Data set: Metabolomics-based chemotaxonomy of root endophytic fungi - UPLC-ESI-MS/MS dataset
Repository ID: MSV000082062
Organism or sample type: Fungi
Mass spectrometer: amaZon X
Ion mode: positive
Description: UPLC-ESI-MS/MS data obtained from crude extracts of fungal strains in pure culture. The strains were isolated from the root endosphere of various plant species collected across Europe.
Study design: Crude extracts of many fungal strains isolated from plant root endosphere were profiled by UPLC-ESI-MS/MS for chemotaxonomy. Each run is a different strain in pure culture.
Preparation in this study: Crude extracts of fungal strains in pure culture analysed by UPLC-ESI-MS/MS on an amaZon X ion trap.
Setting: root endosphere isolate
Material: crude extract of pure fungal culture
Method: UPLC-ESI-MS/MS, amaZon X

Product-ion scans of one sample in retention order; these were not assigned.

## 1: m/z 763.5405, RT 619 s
719.2654 = 100
691.1981 = 38
720.2994 = 36
522.0488 = 23
465.2562 = 19
744.3325 = 18
746.3021 = 18
716.2018 = 18
743.1389 = 17
643.4407 = 16
743.4890 = 16
745.5145 = 16
721.3340 = 15
618.1653 = 15
495.2299 = 15
441.1940 = 14
545.2031 = 14
665.1579 = 13
727.2958 = 13
718.4212 = 10
725.3289 = 10
718.2054 = 10

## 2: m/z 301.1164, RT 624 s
245.0340 = 100
281.0601 = 15
282.1538 = 12
245.9443 = 8
170.9127 = 7
253.2115 = 7
256.1216 = 6
283.1971 = 5
299.0220 = 5
213.0532 = 4
244.1153 = 4
188.0017 = 3
282.9008 = 3
291.2093 = 3
155.1471 = 3
243.2107 = 3
171.9904 = 2
240.2094 = 2
159.0845 = 2
191.1466 = 2
215.1783 = 2
257.2091 = 2

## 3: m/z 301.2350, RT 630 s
245.0636 = 100
282.1871 = 49
283.1152 = 47
171.0844 = 45
281.0982 = 40
158.1772 = 40
282.3259 = 36
222.0537 = 31
254.0429 = 30
238.9277 = 25
270.1155 = 24
147.0527 = 24
265.1462 = 24
139.1700 = 17
228.9896 = 16
281.2909 = 14
212.0841 = 14
273.0844 = 12
258.9585 = 11
213.1777 = 11
256.2406 = 10
271.2084 = 9

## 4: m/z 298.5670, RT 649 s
279.1667 = 100
183.1013 = 98
280.2223 = 14
184.2177 = 10
261.1918 = 10
251.1309 = 5
278.2480 = 5
141.0792 = 3
281.2686 = 2
211.0842 = 2
179.9286 = 2
243.1260 = 2
121.0761 = 1
213.1467 = 1
187.2091 = 1

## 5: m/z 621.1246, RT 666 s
499.3311 = 100
500.3000 = 34
619.2558 = 33
307.0958 = 13
539.2941 = 9
501.3364 = 6
522.0509 = 5
540.2448 = 2
265.1242 = 2
603.3698 = 2
455.3324 = 2
515.3075 = 1
522.9967 = 1
602.2691 = 1
365.1293 = 1
239.0450 = 1
308.1076 = 1
585.3263 = 1
502.3177 = 1
576.3027 = 1

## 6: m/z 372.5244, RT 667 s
258.9798 = 100
353.2072 = 92
268.1900 = 50
354.2112 = 33
343.2462 = 27
283.3045 = 26
120.1196 = 20
355.0019 = 18
310.2664 = 18
347.7372 = 16
341.0928 = 15
228.0929 = 14
326.1865 = 14
311.1500 = 14
355.7801 = 12
355.2765 = 12
325.2708 = 12
326.8970 = 11
255.2431 = 11
360.8344 = 11
177.9643 = 10
329.3859 = 10

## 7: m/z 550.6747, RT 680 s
236.0556 = 100
294.0833 = 12
533.2681 = 11
237.0387 = 8
295.0817 = 7
405.2872 = 7
237.9871 = 6
534.1166 = 5
448.4109 = 5
532.3683 = 5
503.0532 = 5
504.3532 = 5
394.1435 = 4
326.0226 = 4
171.0321 = 4
507.3889 = 3
464.1245 = 3
374.0531 = 3
539.2504 = 3
344.3536 = 3
504.9843 = 3
248.1438 = 3

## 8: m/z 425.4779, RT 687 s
365.1811 = 100
407.2771 = 23
366.1815 = 17
408.2397 = 6
367.1991 = 4
309.1196 = 4
281.0440 = 4
369.0804 = 3
406.0895 = 2
283.2159 = 2
301.1662 = 2
383.1278 = 2
409.2076 = 2
282.1548 = 2
390.1370 = 2
229.0855 = 2
327.1259 = 2
389.2643 = 1
207.0124 = 1
135.0672 = 1
170.0628 = 1
337.1656 = 1

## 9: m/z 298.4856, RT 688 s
280.0886 = 100
165.8663 = 72
179.9930 = 72
279.0638 = 70
199.0531 = 66
245.0844 = 63
212.0219 = 58
263.2438 = 57
251.7405 = 52
250.9000 = 44
183.0101 = 43
279.7666 = 42
270.2407 = 41
134.9905 = 28
161.0851 = 27
224.9594 = 24
233.2278 = 22
261.1779 = 22
250.1155 = 21
121.0220 = 20
281.1220 = 20
209.0842 = 19

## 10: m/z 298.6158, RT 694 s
280.0715 = 100
179.9670 = 36
183.0166 = 28
245.2092 = 21
126.8971 = 17
279.1965 = 15
148.8970 = 13
179.1376 = 13
275.7408 = 11
242.8060 = 11
185.1150 = 11
180.1757 = 10
253.1467 = 10
199.0219 = 10
281.1818 = 9
234.9902 = 7
271.0846 = 7
263.1466 = 7
217.2718 = 6
152.9588 = 6
203.0843 = 5
225.0844 = 4

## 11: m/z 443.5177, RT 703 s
261.0803 = 100
426.2515 = 86
425.2860 = 66
424.2049 = 53
325.2378 = 29
427.2604 = 28
262.1944 = 24
408.3629 = 21
406.3265 = 20
311.3549 = 20
423.2496 = 19
382.2214 = 17
385.3085 = 16
301.2775 = 15
299.0992 = 14
413.6808 = 14
360.0332 = 12
259.2270 = 12
407.4185 = 11
367.1034 = 11
183.1030 = 11
232.1144 = 11

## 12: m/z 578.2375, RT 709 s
532.3279 = 100
576.3661 = 56
533.2977 = 47
551.3317 = 27
550.2828 = 14
558.3484 = 13
456.3047 = 12
477.1783 = 10
559.3063 = 10
332.1588 = 9
552.3165 = 9
560.2123 = 8
478.1931 = 6
321.2604 = 6
333.1689 = 6
561.2375 = 6
409.1531 = 6
407.2044 = 6
406.2446 = 6
534.3125 = 5
541.2480 = 5
405.2022 = 5

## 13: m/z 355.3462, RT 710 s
263.2038 = 100
337.3083 = 97
245.1183 = 57
319.2415 = 21
336.1866 = 18
338.2040 = 16
281.2216 = 16
135.0945 = 14
163.1843 = 12
161.1227 = 12
247.2345 = 11
202.9498 = 11
265.1280 = 11
334.0452 = 11
246.1449 = 10
317.1628 = 10
154.1595 = 10
193.0655 = 10
268.9345 = 9
214.2556 = 8
335.2173 = 8
309.1334 = 8

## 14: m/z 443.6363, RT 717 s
425.2848 = 100
426.2743 = 69
424.3226 = 50
397.1746 = 48
261.0710 = 35
311.2931 = 25
423.3107 = 24
407.4418 = 16
276.2023 = 14
405.2248 = 14
395.2913 = 13
421.4286 = 13
245.1161 = 12
298.3259 = 11
159.0331 = 11
441.1559 = 10
398.2821 = 10
381.8729 = 10
275.1964 = 9
344.1404 = 9
370.3032 = 9
299.1271 = 9

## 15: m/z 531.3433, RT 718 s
511.3792 = 100
512.3323 = 70
513.2174 = 33
485.4107 = 19
515.3202 = 18
349.1453 = 17
451.1922 = 14
494.2504 = 13
468.3863 = 12
469.3026 = 12
487.3749 = 10
426.2824 = 10
226.1595 = 10
286.1157 = 10
514.1825 = 10
397.1975 = 9
274.1933 = 9
477.9971 = 9
411.2904 = 9
348.9345 = 9
347.1429 = 9
433.8139 = 8

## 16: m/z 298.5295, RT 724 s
254.2607 = 100
280.1438 = 78
227.0769 = 43
279.0184 = 40
185.0701 = 38
217.2743 = 33
179.9907 = 26
125.1069 = 26
240.0216 = 25
269.2643 = 18
198.9353 = 18
211.1157 = 15
255.2410 = 15
236.9905 = 15
167.0830 = 14
144.1156 = 13
270.1465 = 13
221.1776 = 12
281.1082 = 12
145.0843 = 12
199.0846 = 11
121.1467 = 11

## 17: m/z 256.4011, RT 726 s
102.1207 = 100
130.1312 = 30
116.0917 = 20
111.0738 = 18
219.1978 = 14
237.1078 = 13
158.0392 = 10
185.1559 = 9
186.1793 = 9
147.1728 = 9
121.1493 = 8
172.1363 = 8
135.1040 = 8
149.1323 = 8
191.1154 = 7
161.1270 = 6
214.2183 = 6
172.9864 = 6
171.0133 = 6
177.1783 = 5
146.0539 = 5
226.2105 = 5

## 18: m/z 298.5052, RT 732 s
255.0714 = 100
279.1823 = 98
279.7904 = 57
280.1297 = 54
110.9916 = 50
262.2708 = 43
179.8798 = 39
227.2197 = 37
227.0619 = 33
129.0853 = 32
170.9282 = 31
243.1895 = 31
186.9825 = 31
228.2406 = 28
157.1004 = 25
124.9593 = 23
169.1366 = 19
273.9586 = 17
215.1969 = 17
237.1469 = 14
269.2401 = 13
149.1597 = 12

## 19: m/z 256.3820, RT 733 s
237.1840 = 100
219.2060 = 47
238.1529 = 13
163.1242 = 12
185.1100 = 9
220.2501 = 9
195.2196 = 8
157.1988 = 6
129.0408 = 6
171.1146 = 6
143.1645 = 6
149.1015 = 5
181.1604 = 5
199.1561 = 5
109.0743 = 4
135.1707 = 4
111.0531 = 3
121.1515 = 3
213.0554 = 3
197.0532 = 3
167.9919 = 3
200.1843 = 3

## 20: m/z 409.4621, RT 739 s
269.1293 = 100
211.1464 = 67
391.2607 = 25
270.1347 = 20
267.1229 = 11
251.1470 = 10
212.1312 = 10
392.2602 = 10
199.1417 = 8
285.1444 = 8
265.1105 = 8
225.1509 = 8
245.1054 = 8
321.1554 = 6
253.1663 = 5
281.1714 = 5
227.1081 = 4
175.1389 = 4
339.1855 = 4
173.1170 = 4
241.1101 = 4
195.0815 = 4

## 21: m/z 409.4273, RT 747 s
269.1510 = 100
211.1244 = 81
391.2293 = 46
270.1108 = 22
251.1239 = 18
225.1517 = 17
267.0690 = 17
295.1099 = 14
321.1761 = 12
183.1053 = 12
212.1455 = 11
245.1575 = 11
392.2181 = 11
281.1238 = 9
209.0620 = 8
363.2447 = 8
285.1493 = 8
213.1302 = 8
227.0705 = 8
123.0998 = 7
241.0756 = 7
381.2611 = 7

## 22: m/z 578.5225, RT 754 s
236.0375 = 100
433.2353 = 51
533.2976 = 46
294.1221 = 34
238.0519 = 29
423.2683 = 28
559.2849 = 24
479.2175 = 22
447.2989 = 21
561.1401 = 18
434.2365 = 18
475.9914 = 17
537.0474 = 17
562.3545 = 17
560.1761 = 16
468.2288 = 16
437.3181 = 16
449.3393 = 16
560.4727 = 16
467.2545 = 16
435.2729 = 16
455.3586 = 15

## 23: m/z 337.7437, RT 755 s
224.9924 = 100
238.9873 = 85
321.2518 = 49
184.9616 = 48
170.9796 = 47
198.9568 = 40
252.9959 = 31
188.9302 = 29
226.9728 = 26
240.9171 = 25
279.0054 = 23
194.9424 = 22
207.0753 = 21
213.0229 = 21
180.9899 = 21
209.0510 = 21
234.9825 = 19
228.9526 = 19
186.9120 = 19
267.1600 = 18
295.0070 = 18
233.0532 = 18

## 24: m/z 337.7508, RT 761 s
225.0177 = 100
238.9786 = 67
170.9283 = 60
184.9352 = 47
247.2331 = 45
198.9910 = 38
227.0159 = 38
265.2460 = 32
135.0851 = 31
188.9876 = 31
252.9877 = 30
333.0695 = 30
319.1914 = 27
266.9890 = 26
234.9828 = 25
303.2534 = 24
222.9655 = 23
309.1059 = 21
210.9993 = 20
241.0978 = 18
190.9117 = 17
220.9895 = 17

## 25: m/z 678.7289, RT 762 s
659.4161 = 100
413.1494 = 96
661.3134 = 79
676.3501 = 72
660.3851 = 59
633.4034 = 54
660.1703 = 52
411.2685 = 51
564.1897 = 46
658.3582 = 45
662.3826 = 42
236.1075 = 39
641.0956 = 35
339.2163 = 35
563.2238 = 34
546.1721 = 32
294.0356 = 27
606.3058 = 24
533.3235 = 24
577.9656 = 23
449.2589 = 23
377.2574 = 22

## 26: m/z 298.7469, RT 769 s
279.2316 = 100
187.1001 = 65
279.8873 = 60
253.1936 = 58
254.1466 = 51
265.0844 = 49
280.1084 = 46
281.2070 = 46
215.2095 = 46
113.0499 = 41
238.2093 = 37
180.0858 = 37
161.0547 = 37
157.0636 = 33
268.3270 = 32
239.1476 = 31
151.0218 = 31
201.0247 = 29
223.1196 = 29
282.2740 = 26
220.9917 = 24
205.1151 = 23

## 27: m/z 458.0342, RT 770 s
366.3969 = 100
212.2454 = 33
367.4285 = 28
438.2543 = 19
439.3039 = 17
440.2941 = 13
441.3614 = 13
413.1573 = 10
213.1163 = 7
385.3348 = 5
394.3454 = 5
421.8043 = 5
411.1929 = 5
341.2684 = 5
399.2982 = 5
369.2370 = 4
313.2512 = 4
368.2592 = 4
261.0302 = 4
412.3580 = 4
270.1482 = 4
285.1699 = 4

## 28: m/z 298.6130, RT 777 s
280.0031 = 100
279.1872 = 59
246.9592 = 50
215.1778 = 44
281.2406 = 40
195.0844 = 38
282.2761 = 36
242.2535 = 35
213.1467 = 34
162.8969 = 30
197.2095 = 28
186.1389 = 25
199.2093 = 23
254.8340 = 21
185.1607 = 21
257.3036 = 20
261.2406 = 19
280.2836 = 18
268.3126 = 18
241.0217 = 17
155.0845 = 14
241.2678 = 14

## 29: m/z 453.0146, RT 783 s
312.3708 = 100
411.1529 = 27
313.3659 = 23
413.2107 = 22
309.1304 = 17
325.1100 = 12
432.4659 = 8
295.1725 = 8
184.1984 = 6
431.3150 = 6
431.6747 = 5
432.7683 = 5
434.0157 = 4
450.7076 = 4
410.2177 = 4
450.0686 = 4
311.0834 = 4
408.1416 = 4
432.9430 = 3
436.4134 = 3
412.1078 = 3
210.9907 = 3

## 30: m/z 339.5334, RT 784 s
321.2787 = 100
303.2903 = 33
322.2699 = 24
304.2778 = 12
213.0538 = 8
227.1047 = 7
205.1631 = 7
185.0998 = 7
269.1201 = 6
251.2449 = 6
255.2056 = 6
283.2874 = 6
241.1445 = 5
167.1634 = 5
209.1820 = 5
191.1636 = 5
199.0778 = 4
153.1103 = 4
143.1086 = 4
177.1426 = 4
219.1814 = 3
223.2490 = 3

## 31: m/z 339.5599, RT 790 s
321.3120 = 100
322.2518 = 17
303.3684 = 16
303.1643 = 14
163.1314 = 13
293.2066 = 10
209.1222 = 9
304.2858 = 9
155.1284 = 8
255.1549 = 8
149.0521 = 8
213.1750 = 6
269.1455 = 5
223.0634 = 5
171.1151 = 5
199.1158 = 5
302.8343 = 5
197.1487 = 5
122.0842 = 4
110.9288 = 4
241.1129 = 4
247.1850 = 4

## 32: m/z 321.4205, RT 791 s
303.2906 = 100
290.0892 = 43
317.7107 = 22
161.9305 = 13
165.1468 = 13
207.1834 = 13
309.0231 = 12
302.2659 = 12
233.1819 = 11
304.1971 = 11
212.0529 = 11
109.0565 = 10
237.0220 = 10
311.0742 = 10
235.1157 = 10
238.1784 = 9
276.2577 = 8

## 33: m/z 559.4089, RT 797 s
439.3381 = 100
440.3057 = 26
479.3036 = 22
540.3015 = 11
391.2504 = 8
541.2042 = 7
541.4040 = 7
542.3474 = 7
480.3104 = 7
455.2930 = 6
539.2937 = 6
551.3358 = 5
523.3286 = 5
243.0870 = 5
239.0854 = 5
515.2317 = 4
501.2234 = 4
517.1718 = 4
441.3879 = 4
445.2663 = 4
319.0769 = 4
395.3623 = 3

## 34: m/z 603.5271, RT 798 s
483.3244 = 100
484.3554 = 29
523.3228 = 22
524.2980 = 4
499.2699 = 4
587.2580 = 3
239.0933 = 3
586.4949 = 3
558.2897 = 3
584.4506 = 3
585.3845 = 2
441.3171 = 2
585.0423 = 2
581.4954 = 2
485.3600 = 2
475.1612 = 2
556.5432 = 2
265.2495 = 2
566.2936 = 2
433.3029 = 2
499.4810 = 2
195.0860 = 2

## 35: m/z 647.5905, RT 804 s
527.3361 = 100
528.3099 = 26
567.3177 = 11
529.3057 = 8
441.3223 = 6
629.3604 = 4
628.2913 = 4
385.1776 = 3
630.3034 = 3
484.4417 = 3
561.1201 = 2
543.2816 = 2
611.4523 = 2
631.4529 = 2
568.3287 = 2
483.3564 = 2
544.2930 = 2
535.2620 = 2
613.3091 = 2
601.4849 = 2
391.0328 = 2
238.9975 = 2

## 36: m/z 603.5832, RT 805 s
483.3335 = 100
561.2484 = 64
484.3068 = 27
587.2255 = 23
523.2579 = 16
559.3051 = 15
585.2807 = 13
584.3287 = 11
547.3065 = 11
487.2739 = 8
434.6928 = 8
556.2637 = 8
545.3746 = 8
447.2802 = 8
558.2230 = 8
529.2223 = 7
567.3511 = 7
441.2351 = 7
301.1683 = 7
557.3071 = 7
346.1689 = 7
562.2615 = 7

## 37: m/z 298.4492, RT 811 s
179.8959 = 100
279.8920 = 95
215.1432 = 88
279.3505 = 69
109.0446 = 62
236.8071 = 51
141.9159 = 50
183.0527 = 46
170.1166 = 44
257.2715 = 25
280.2236 = 25
171.0477 = 23
100.1156 = 23
199.0842 = 21
131.1740 = 21
143.0531 = 20
159.2092 = 19
173.2036 = 18
243.0218 = 17
226.7719 = 17
147.0843 = 17
266.2405 = 16

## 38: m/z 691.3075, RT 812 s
571.3802 = 100
572.3876 = 43
673.4173 = 29
689.4562 = 22
674.2997 = 18
672.3523 = 11
337.2935 = 11
671.3706 = 9
611.4032 = 8
655.3264 = 7
687.2734 = 7
607.3947 = 7
335.2088 = 7
365.2401 = 7
517.3213 = 6
643.3755 = 6
527.4607 = 5
573.3929 = 5
422.2657 = 5
353.2178 = 5
447.2579 = 5
579.3632 = 5

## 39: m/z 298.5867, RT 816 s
201.2224 = 100
279.9933 = 67
241.0962 = 63
281.0425 = 63
195.1156 = 59
125.1573 = 46
279.2102 = 45
255.1557 = 42
180.0728 = 41
263.9593 = 40
240.0097 = 36
145.1777 = 32
268.0843 = 31
154.0968 = 31
269.0219 = 30
270.2716 = 28
243.0536 = 23
153.1160 = 21
205.1471 = 20
185.0531 = 20
181.1435 = 16
198.9905 = 16

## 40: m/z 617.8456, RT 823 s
336.0726 = 100
499.3530 = 35
542.1479 = 22
574.4419 = 21
337.0709 = 19
457.3666 = 19
599.6802 = 17
573.3245 = 16
581.3350 = 14
555.3613 = 14
363.2191 = 14
600.2397 = 11
583.3121 = 11
411.2933 = 11
461.3323 = 11
475.2962 = 11
455.3052 = 10
418.2407 = 10
573.5211 = 10
575.1112 = 9
581.0527 = 9
408.8343 = 9

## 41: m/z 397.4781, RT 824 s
311.1720 = 100
377.2472 = 95
378.2897 = 66
293.1790 = 42
312.2188 = 34
269.1489 = 27
251.0918 = 25
270.1806 = 24
325.1547 = 21
307.1678 = 20
374.4442 = 18
294.1355 = 17
380.2284 = 16
252.1154 = 15
297.1245 = 15
313.2604 = 14
335.1697 = 14
199.0560 = 14
352.2185 = 12
228.1155 = 12
126.0581 = 12
339.2332 = 11

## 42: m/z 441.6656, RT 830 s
423.3357 = 100
422.3401 = 56
424.2381 = 49
191.1807 = 47
405.0435 = 45
425.3344 = 40
287.2302 = 40
282.1764 = 39
399.1179 = 37
185.0123 = 37
281.0844 = 36
301.2418 = 35
396.3970 = 34
173.0432 = 34
188.1785 = 32
215.0484 = 31
285.2718 = 30
275.1045 = 28
340.2128 = 27
235.0695 = 27
255.1780 = 26
392.3663 = 24

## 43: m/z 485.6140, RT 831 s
466.3609 = 100
256.0339 = 93
456.4155 = 51
467.1368 = 47
305.1060 = 45
425.0106 = 41
254.9294 = 41
197.1583 = 41
379.1671 = 33
385.3294 = 31
417.0227 = 31
369.2111 = 30
232.8385 = 28
425.3158 = 27
428.2405 = 27
467.8080 = 24
286.0386 = 24
377.3656 = 24
198.0530 = 22
439.0931 = 22
465.2752 = 22
315.0533 = 21

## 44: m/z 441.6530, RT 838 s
424.4033 = 100
423.3823 = 76
385.3989 = 48
422.4931 = 43
229.9916 = 43
425.2306 = 37
395.3269 = 34
287.3027 = 34
285.2520 = 32
373.1601 = 31
411.9918 = 28
245.1745 = 28
257.0420 = 25
239.0712 = 23
315.1299 = 23
261.1032 = 21
149.0512 = 21
340.2635 = 19
396.4496 = 19
277.1678 = 19
175.0092 = 18
270.3334 = 18

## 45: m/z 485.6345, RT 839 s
466.3806 = 100
251.0375 = 63
229.0132 = 47
467.3809 = 43
439.1867 = 31
441.3419 = 30
468.1467 = 26
429.2980 = 22
255.0710 = 21
475.1325 = 19
468.3506 = 19
416.6538 = 19
189.0713 = 17
458.2095 = 16
329.0831 = 15
261.1665 = 14
392.3105 = 14
425.2111 = 14
291.0482 = 13
423.3596 = 12
450.4052 = 12
443.2648 = 12

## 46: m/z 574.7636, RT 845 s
556.4796 = 100
538.5122 = 51
557.4326 = 43
280.2933 = 25
539.4530 = 24
276.2429 = 20
259.2271 = 13
394.2790 = 10
558.4554 = 9
376.3504 = 9
510.3999 = 7
277.2464 = 6
526.5116 = 5
281.2793 = 5
263.1819 = 4
447.2768 = 4
540.5676 = 4
260.2206 = 3
405.2708 = 3
544.4224 = 3
545.4261 = 3
559.2939 = 2

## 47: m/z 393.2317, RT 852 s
149.0151 = 100
281.1072 = 48
279.0084 = 38
166.9769 = 22
113.0500 = 17
260.8851 = 15
149.9845 = 13
282.1485 = 8
280.0607 = 7
259.7986 = 6
278.2552 = 5
260.0548 = 4
259.1597 = 3
323.0845 = 3
267.1328 = 2
114.0422 = 2
261.1203 = 2
252.0534 = 2
285.1467 = 2
257.2404 = 2
375.3701 = 2
309.1781 = 1

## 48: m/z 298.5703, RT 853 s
257.2426 = 100
199.2093 = 28
279.9894 = 27
280.1829 = 26
262.9905 = 24
254.2406 = 17
227.0842 = 17
263.9890 = 17
242.2720 = 16
281.3266 = 7
148.9792 = 2
187.1992 = 1

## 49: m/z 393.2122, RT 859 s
148.9994 = 100
279.0502 = 67
281.0963 = 40
167.0071 = 39
260.9247 = 18
149.9699 = 11
113.1548 = 9
280.1046 = 8
282.0616 = 5
249.2912 = 4
375.2637 = 4
253.1708 = 3
169.0413 = 3
265.0764 = 3
168.0226 = 3
195.0968 = 3
247.2356 = 3
225.9931 = 3
298.1785 = 3
391.4017 = 3
293.1136 = 2
259.8387 = 2

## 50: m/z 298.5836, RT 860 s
280.1294 = 100
275.2405 = 88
278.7722 = 57
261.1468 = 52
279.1716 = 46
213.1468 = 43
170.1782 = 42
271.2467 = 42
199.0558 = 40
184.1469 = 36
135.1720 = 35
251.1158 = 35
278.2089 = 28
256.1461 = 25
270.3032 = 16
144.1465 = 16
180.0525 = 16
281.0846 = 15
155.1459 = 12
262.3028 = 12
241.3015 = 12
166.0524 = 11

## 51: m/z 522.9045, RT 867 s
270.3123 = 100
298.3406 = 93
299.3431 = 32
271.2697 = 20
296.3080 = 5
295.7426 = 4
268.3154 = 3
477.3717 = 3
221.0562 = 3
277.1158 = 3
269.3342 = 3
505.2760 = 2
478.2098 = 2
351.0800 = 2
466.4611 = 2
449.2722 = 2
394.4280 = 1
506.0877 = 1
297.3130 = 1
433.3030 = 1
452.2719 = 1
496.2694 = 1

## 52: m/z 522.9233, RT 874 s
298.3573 = 100
270.2866 = 95
299.3453 = 15
477.3065 = 15
296.2883 = 14
351.1371 = 13
505.2025 = 12
506.3509 = 12
297.1215 = 11
465.2856 = 11
479.1769 = 10
367.1775 = 9
283.0483 = 9
268.2552 = 7
379.0545 = 7
322.1494 = 6
300.2621 = 6
407.2496 = 6
503.1970 = 5
482.1526 = 5
476.4549 = 5
441.2718 = 4

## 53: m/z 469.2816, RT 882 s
451.3460 = 100
467.1559 = 70
452.2195 = 47
450.8820 = 31
450.2902 = 31
339.1371 = 20
239.0901 = 19
422.3253 = 17
449.1297 = 17
467.2965 = 16
135.0889 = 15
449.4800 = 15
408.3013 = 14
203.0826 = 13
407.2173 = 13
413.1101 = 12
385.0705 = 12
359.3134 = 11
354.9728 = 11
421.2500 = 11
283.0617 = 11
341.2899 = 11

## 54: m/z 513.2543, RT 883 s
255.1025 = 100
511.2496 = 86
495.2897 = 64
327.1434 = 49
494.3748 = 34
496.3120 = 31
256.1510 = 29
511.4134 = 27
283.2907 = 26
413.3282 = 15
457.3364 = 15
479.1915 = 14
197.0743 = 14
284.1625 = 11
476.2041 = 11
466.3975 = 11
465.1871 = 10
443.1314 = 9
471.2268 = 9
328.1606 = 9
303.0598 = 9
329.1407 = 9

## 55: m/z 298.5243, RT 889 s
279.1646 = 100
296.1786 = 72
126.9598 = 53
198.9910 = 43
179.9588 = 42
268.2094 = 30
253.0253 = 23
251.1469 = 21
270.3336 = 11
252.7435 = 10
274.9231 = 5

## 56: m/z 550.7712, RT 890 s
298.3221 = 100
535.3378 = 29
299.3186 = 19
377.1889 = 5
283.1561 = 4
295.0453 = 3
466.2890 = 3
437.1913 = 3
343.1792 = 2
505.3003 = 2
297.3248 = 2
531.2902 = 2
271.1470 = 2
435.1781 = 2
534.5459 = 2
401.3656 = 2
462.2096 = 2
350.2099 = 2
340.9708 = 2
461.2417 = 2
415.2448 = 2
532.3558 = 2

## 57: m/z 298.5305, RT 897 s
269.3346 = 100
193.1782 = 90
281.1158 = 65
270.2406 = 47
238.0532 = 47
141.0840 = 40
131.0216 = 38
254.1775 = 38
296.2715 = 37
256.1155 = 34
146.0826 = 34
195.0844 = 26
180.1155 = 25
278.2086 = 22
253.2779 = 20
253.0207 = 18
280.1250 = 2

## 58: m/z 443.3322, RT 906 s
260.9714 = 100
425.2326 = 93
399.1910 = 80
423.3117 = 76
190.9528 = 74
385.3184 = 66
247.0824 = 63
311.3252 = 57
424.2988 = 56
427.2678 = 52
397.1222 = 49
315.1055 = 48
309.1857 = 46
383.2511 = 46
147.0728 = 44
355.1358 = 43
323.1528 = 39
304.1805 = 37
259.1115 = 37
398.1329 = 34
274.9996 = 33
297.2366 = 30

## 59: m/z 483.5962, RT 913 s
465.1183 = 100
283.1401 = 84
466.2362 = 79
465.3287 = 50
467.3172 = 32
284.1263 = 29
415.1970 = 26
437.2140 = 23
436.0605 = 20
353.1324 = 18
342.7409 = 15
436.2967 = 14
313.9619 = 13
464.3816 = 13
439.3377 = 11
177.0871 = 11
466.5169 = 11
271.1421 = 10
280.2297 = 10
415.8980 = 10
420.4135 = 9
353.9591 = 9

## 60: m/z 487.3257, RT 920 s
305.1337 = 100
485.3531 = 90
469.1319 = 84
429.2370 = 79
315.1093 = 54
443.1664 = 44
470.3839 = 43
441.2491 = 42
264.1708 = 41
445.2226 = 40
471.3027 = 38
265.1598 = 36
431.2683 = 36
367.2546 = 32
468.2982 = 31
439.2545 = 31
397.2661 = 31
189.1397 = 31
413.2128 = 29
469.4254 = 28
405.2125 = 28
175.1404 = 25
